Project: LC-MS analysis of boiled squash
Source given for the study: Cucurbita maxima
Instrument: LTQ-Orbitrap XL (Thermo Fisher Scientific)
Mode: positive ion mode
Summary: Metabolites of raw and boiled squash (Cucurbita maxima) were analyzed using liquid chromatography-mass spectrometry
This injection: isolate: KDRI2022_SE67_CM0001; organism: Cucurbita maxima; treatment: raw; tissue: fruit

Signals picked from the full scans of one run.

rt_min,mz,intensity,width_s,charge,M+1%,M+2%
5.50,420.910,2.8e5,6,-,-,-
5.50,1216.422,2.5e5,7,-,-,-
5.50,964.632,2.3e5,6,-,-,-
5.50,1090.479,2.3e5,6,1,56,-
5.50,669.673,2.3e5,7,-,-,-
5.50,965.537,2.2e5,6,-,-,-
5.50,796.709,2.1e5,6,-,-,-
5.50,880.671,2.0e5,7,-,-,-
5.50,418.018,1.9e5,10,-,-,-
5.50,1089.480,1.9e5,6,-,-,-
5.50,707.858,1.8e5,7,-,-,-
5.50,544.825,1.7e5,7,-,-,-
5.50,795.664,1.7e5,6,-,-,-
5.50,837.644,1.7e5,6,-,-,-
5.50,1047.548,1.7e5,6,-,-,-
5.50,946.565,1.7e5,7,-,-,-
5.50,271.993,1.6e5,13,-,-,-
5.50,879.625,1.5e5,6,-,-,-
5.50,342.106,1.5e5,15,-,-,-
5.50,1174.440,1.5e5,6,1,66,-
5.50,380.062,1.4e5,10,-,-,-
5.50,921.606,1.4e5,6,-,-,-
5.50,439.916,1.4e5,10,-,-,-
5.50,669.902,1.3e5,7,-,-,-
5.50,711.701,1.3e5,6,-,-,-
5.50,838.097,1.3e5,6,1,85,33
5.50,1088.481,1.2e5,6,-,-,-
5.50,796.117,1.2e5,7,-,-,-
5.50,1173.442,1.1e5,6,-,-,-
5.50,963.586,1.1e5,6,-,-,-
5.50,880.078,1.1e5,7,-,-,-
5.50,444.794,1.1e5,9,-,-,-
5.50,830.608,1.1e5,6,-,-,-
5.50,922.059,9.9e4,6,-,-,-
5.50,753.137,8.8e4,6,-,-,-
5.50,964.040,8.6e4,6,1,84,-
5.50,1258.403,8.3e4,6,-,-,-
5.50,775.762,8.1e4,7,-,-,-
5.50,709.856,7.7e4,6,-,-,-
5.50,1006.021,7.4e4,6,-,-,-
5.50,875.781,7.3e4,6,-,-,-
5.50,585.940,7.2e4,7,-,-,-
5.52,546.727,6.6e5,9,-,-,-
5.52,294.843,5.3e5,12,-,-,-
5.52,714.650,5.2e5,9,-,-,-
5.52,837.596,4.8e5,7,-,-,-
5.52,462.766,4.3e5,10,-,-,-
5.52,752.635,4.3e5,7,-,-,-
5.52,922.556,4.1e5,7,-,-,-
5.52,881.576,3.1e5,7,-,-,-
5.52,920.558,2.6e5,7,-,-,-
5.52,378.805,2.2e5,10,-,-,-
5.52,126.921,1.7e5,12,-,-,-
5.52,501.979,1.6e5,7,-,-,-
5.52,1300.384,1.5e5,6,1,46,-
5.52,819.719,1.5e5,7,-,-,-
5.52,691.800,1.4e5,9,-,-,-
5.52,355.955,1.4e5,12,-,-,-
5.52,1004.519,1.3e5,6,-,-,-
5.52,523.877,1.3e5,9,-,-,-
5.52,607.839,1.0e5,9,-,-,-
5.52,923.058,1.0e5,7,-,-,-
5.52,795.117,8.9e4,6,-,-,-
5.52,821.717,8.7e4,6,-,-,-
5.52,317.948,8.5e4,9,-,-,-
5.52,791.819,8.4e4,6,-,-,-
5.52,879.079,8.3e4,6,-,-,-
5.55,716.620,6.2e5,4,-,-,-
5.55,231.988,5.8e5,7,-,-,-
5.55,651.795,4.0e5,6,-,-,-
5.55,315.950,3.9e5,9,-,-,-
5.55,399.911,3.4e5,6,-,-,-
5.55,567.834,3.0e5,7,-,-,-
5.55,483.873,2.9e5,7,-,-,-
5.55,210.882,2.6e5,10,-,-,-
5.55,735.757,1.8e5,7,-,-,-
5.55,653.794,1.8e5,7,-,-,-
5.55,569.832,1.2e5,9,-,-,-
5.55,311.077,1.2e5,7,-,-,-
5.55,485.871,1.2e5,7,-,-,-
5.55,401.909,7.9e4,7,-,-,-
5.55,233.987,7.3e4,9,-,-,-
5.57,172.037,7.2e5,7,-,-,-
5.57,382.773,5.9e5,6,-,-,-
5.57,227.116,5.8e5,7,-,-,-
5.57,298.811,5.3e5,6,-,-,-
5.57,466.734,5.1e5,6,-,-,-
5.57,550.695,5.0e5,6,-,-,-
5.57,718.619,4.1e5,6,-,-,-
5.57,122.930,7.8e4,19,-,-,-
5.60,214.850,6.2e5,6,-,-,-
5.60,145.145,4.0e5,6,-,-,-
5.60,124.096,1.5e5,4,-,-,-
5.62,182.165,5.1e5,6,-,-,-
5.62,191.139,1.0e5,4,-,-,-
5.62,296.134,7.9e4,7,-,-,-
5.65,679.065,6.0e5,7,1,13,-
5.65,198.124,4.1e5,4,-,-,-
5.65,465.041,4.0e5,6,-,-,-
5.65,118.086,3.2e5,4,-,-,-
